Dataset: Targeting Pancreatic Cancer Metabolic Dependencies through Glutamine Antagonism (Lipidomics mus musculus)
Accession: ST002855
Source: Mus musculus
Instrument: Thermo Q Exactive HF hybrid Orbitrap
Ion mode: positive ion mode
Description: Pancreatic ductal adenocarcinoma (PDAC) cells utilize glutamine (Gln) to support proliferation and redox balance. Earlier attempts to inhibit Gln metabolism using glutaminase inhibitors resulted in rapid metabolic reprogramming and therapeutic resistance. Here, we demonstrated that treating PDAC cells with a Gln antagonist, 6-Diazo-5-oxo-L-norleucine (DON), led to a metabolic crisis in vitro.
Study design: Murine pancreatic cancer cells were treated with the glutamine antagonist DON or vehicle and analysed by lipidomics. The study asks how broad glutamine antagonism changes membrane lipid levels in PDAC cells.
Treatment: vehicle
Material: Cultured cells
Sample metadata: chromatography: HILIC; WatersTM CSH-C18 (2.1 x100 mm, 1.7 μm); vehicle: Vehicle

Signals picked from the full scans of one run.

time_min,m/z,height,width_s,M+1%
18.06,904.8333,9.0e4,6,-
18.06,549.4877,8.6e4,6,-
18.06,575.5030,8.2e4,5,-
18.06,930.8481,7.6e4,8,71
18.06,537.8787,7.5e4,6,-
18.06,938.7024,6.5e4,6,-
18.06,964.7180,6.3e4,8,-
18.06,766.7283,5.2e4,6,-
18.06,895.7142,5.1e4,8,-
18.06,597.9366,4.5e4,12,-
18.06,577.5188,3.8e4,6,-
18.06,360.3105,3.7e4,64,-
18.06,366.2636,2.4e4,33,-
18.06,801.5528,2.3e4,87,-
18.06,614.5720,2.1e4,31,-
18.06,382.3006,1.9e4,33,-
18.06,780.5693,1.8e4,11,-
18.06,395.3114,1.7e4,157,-
18.06,614.1795,1.6e4,108,-
18.06,759.4876,1.5e4,103,-
18.10,618.5128,8.7e4,113,-
18.10,912.8012,7.2e4,9,-
18.10,792.7440,7.1e4,9,-
18.10,880.8322,6.4e4,6,-
18.10,818.7596,4.3e4,14,-
18.10,546.4003,1.8e4,164,-
18.12,905.7561,1.7e5,8,60
18.12,1717.5254,1.3e5,4,120
18.12,550.9111,1.3e5,349,-
18.12,970.8786,9.6e4,8,82
18.12,984.8946,8.8e4,6,90
18.12,936.8571,6.1e4,4,-
18.12,952.8681,6.0e4,10,-
18.12,887.7457,5.6e4,10,72
18.12,664.6028,3.6e4,6,-
18.12,372.1839,2.2e4,125,-
18.12,855.6538,1.8e4,61,-
18.12,666.6873,1.7e4,21,-
18.15,897.8019,2.1e5,7,73
18.15,950.8145,1.8e5,6,60
18.15,830.7600,1.6e5,14,53
18.15,879.8008,1.4e5,6,-
18.15,871.7868,9.4e4,14,53
18.15,976.8304,6.6e4,6,79
18.15,910.8424,6.5e4,6,-
18.15,894.7902,6.2e4,7,-
18.15,940.8667,4.9e4,6,-
18.15,926.8537,4.2e4,6,-
18.15,861.7309,4.0e4,9,-
18.15,380.2793,2.9e4,152,-
18.15,920.8062,2.2e4,6,-
18.15,572.3618,2.0e4,221,-
18.15,529.3923,1.8e4,86,-
18.17,968.8463,8.2e4,13,-
18.17,982.7017,1.6e4,81,-
18.22,810.7544,1.5e5,9,56
18.22,561.5239,1.3e5,8,43
18.22,695.5736,1.2e5,5,50
18.22,731.6448,8.6e4,5,-
18.22,867.7410,7.2e4,6,70
18.22,893.7534,6.8e4,9,53
18.22,841.7253,3.7e4,5,-
18.24,535.5084,2.3e5,6,40
18.24,876.8372,1.8e5,8,64
18.24,811.7147,1.5e5,8,57
18.24,890.8532,1.4e5,8,65
18.24,754.7283,1.4e5,4,53
18.24,850.8215,1.3e5,5,66
18.24,864.8375,1.2e5,5,52
18.24,967.8434,1.1e5,13,-
18.24,902.8526,8.6e4,8,57
18.24,785.6993,7.6e4,6,61
18.24,507.4771,6.9e4,5,-
18.24,789.7332,6.6e4,5,53
18.24,850.6990,6.6e4,69,-
18.24,763.7174,4.4e4,5,-
18.24,931.7723,3.9e4,12,61
18.24,424.3630,3.4e4,318,-
18.24,533.4927,3.3e4,6,-
18.24,521.4562,2.8e4,5,-
18.24,783.6143,1.5e4,32,-
18.24,456.1400,1.4e4,9,-
18.26,952.8315,1.2e5,9,66
18.26,1791.5456,9.3e4,5,136
18.26,509.4927,9.1e4,6,35
18.26,837.7307,8.3e4,9,56
18.26,916.8689,7.6e4,15,62
18.26,914.8167,7.4e4,9,-
18.26,993.8585,5.1e4,10,79
18.26,1790.5437,5.0e4,5,-
18.26,978.8435,3.8e4,17,71
18.26,844.7754,3.5e4,12,-
18.26,815.7487,3.2e4,9,51
18.26,547.4719,2.1e4,5,-
18.26,957.7871,1.9e4,8,-
18.26,393.8391,1.9e4,52,-
18.26,966.7832,1.6e4,10,-
18.28,975.8486,1.8e5,6,65
18.28,896.8065,6.5e4,8,-
18.28,939.7772,5.6e4,4,-
18.28,870.7909,5.3e4,9,-
18.28,1435.8950,5.0e4,5,-
18.28,559.9488,4.3e4,186,-
18.28,502.3162,2.6e4,95,-
18.28,956.8457,2.1e4,5,-
18.28,965.7816,1.4e4,9,-
18.28,589.5555,1.4e4,6,-
18.30,913.7616,1.2e5,5,64
18.30,978.8848,5.3e4,5,-
18.30,928.8682,2.7e4,13,67
18.32,883.7943,2.0e5,5,-
18.32,887.7468,3.7e4,7,-
18.32,940.8322,2.8e4,7,-
18.32,534.3274,2.3e4,95,-
18.34,603.5350,9.2e4,4,-
18.34,966.7340,7.7e4,6,-
18.34,923.7463,5.0e4,6,-
18.34,959.8820,4.2e4,6,-
18.34,852.7011,2.4e4,33,-
18.34,372.1002,1.7e4,80,-
18.34,983.7036,1.7e4,19,-
18.34,549.4709,1.4e4,42,-
18.34,856.6562,1.4e4,17,-
18.37,355.3316,7.7e4,368,-
18.37,577.5188,7.3e4,6,-
18.37,933.8680,6.5e4,4,-
18.37,992.7502,5.9e4,7,58
18.37,428.2489,4.1e4,74,-
18.37,540.3168,4.0e4,156,-
18.37,479.3925,3.8e4,111,-
18.37,549.5239,2.9e4,6,-
18.37,500.3221,2.7e4,302,-
18.37,472.4360,2.4e4,96,-
18.37,560.9496,2.0e4,93,-
18.37,356.2909,1.9e4,97,-
18.37,602.9800,1.9e4,73,-
18.37,416.2147,1.8e4,97,-
18.37,815.5856,1.7e4,52,-
18.37,405.3472,1.6e4,31,-
18.37,780.5687,1.6e4,15,-
18.37,388.2538,1.6e4,52,-
18.37,502.3737,1.6e4,7,-
18.37,581.3432,1.5e4,48,-
18.37,377.2125,1.5e4,51,-
18.37,686.4484,1.5e4,39,-
18.39,645.5581,1.6e5,6,-
18.39,794.7596,1.5e5,7,55
18.39,899.8178,1.5e5,16,66
18.39,969.8589,1.5e5,8,66
18.39,846.7912,1.2e5,8,-
18.39,977.8639,1.0e5,7,63
18.39,894.8480,5.9e4,6,-
18.39,933.7881,5.2e4,7,75
18.39,941.7911,3.3e4,10,-
18.39,434.3111,3.2e4,87,-
18.39,998.9107,3.1e4,7,78
18.39,942.8843,2.9e4,15,52
18.39,768.7435,2.8e4,6,-
18.39,1012.9264,2.7e4,6,-
18.39,864.7497,2.5e4,12,-
18.39,829.3014,2.2e4,54,-
18.39,627.2339,2.1e4,14,-
18.39,756.2794,1.6e4,11,-
18.39,651.2107,1.6e4,11,-
18.39,614.5721,1.4e4,43,-
18.42,966.8877,1.5e5,7,33
18.42,671.5739,1.3e5,6,-
18.42,907.8317,9.5e4,7,-
18.42,915.7773,8.8e4,6,-
18.42,980.8994,7.4e4,8,63
18.42,994.9121,5.7e4,8,-
18.42,922.8221,3.0e4,12,-
18.44,889.7623,8.7e4,7,59
18.44,692.6341,7.1e4,5,-
18.44,954.8846,5.7e4,8,72
18.44,968.8994,5.6e4,7,57
18.44,963.8533,2.0e4,12,-
18.44,491.4135,2.0e4,69,-
18.46,872.8066,6.1e4,12,-
18.46,863.7468,4.1e4,16,-
18.48,1868.5039,2.1e5,5,-
18.48,916.8326,1.8e5,7,-
18.48,1909.5306,1.8e5,5,182
18.48,1940.5821,7.2e4,5,92
18.48,838.7854,6.8e4,9,69
18.48,957.8590,6.4e4,7,61
18.48,995.8751,2.7e4,8,-
18.48,921.7878,2.7e4,5,-
18.48,393.8389,1.9e4,16,-
18.48,843.5825,1.5e4,42,-
18.48,478.8167,1.4e4,13,-
18.48,505.8357,1.4e4,13,-
18.50,864.8013,1.9e5,8,-
18.50,561.5240,1.7e5,7,40
18.50,589.5553,1.6e5,7,42
18.50,898.8224,5.3e4,8,-
18.50,895.7726,4.5e4,7,-
18.50,843.7795,3.5e4,8,76
18.50,394.2949,3.0e4,120,-
18.50,869.7568,2.6e4,5,-
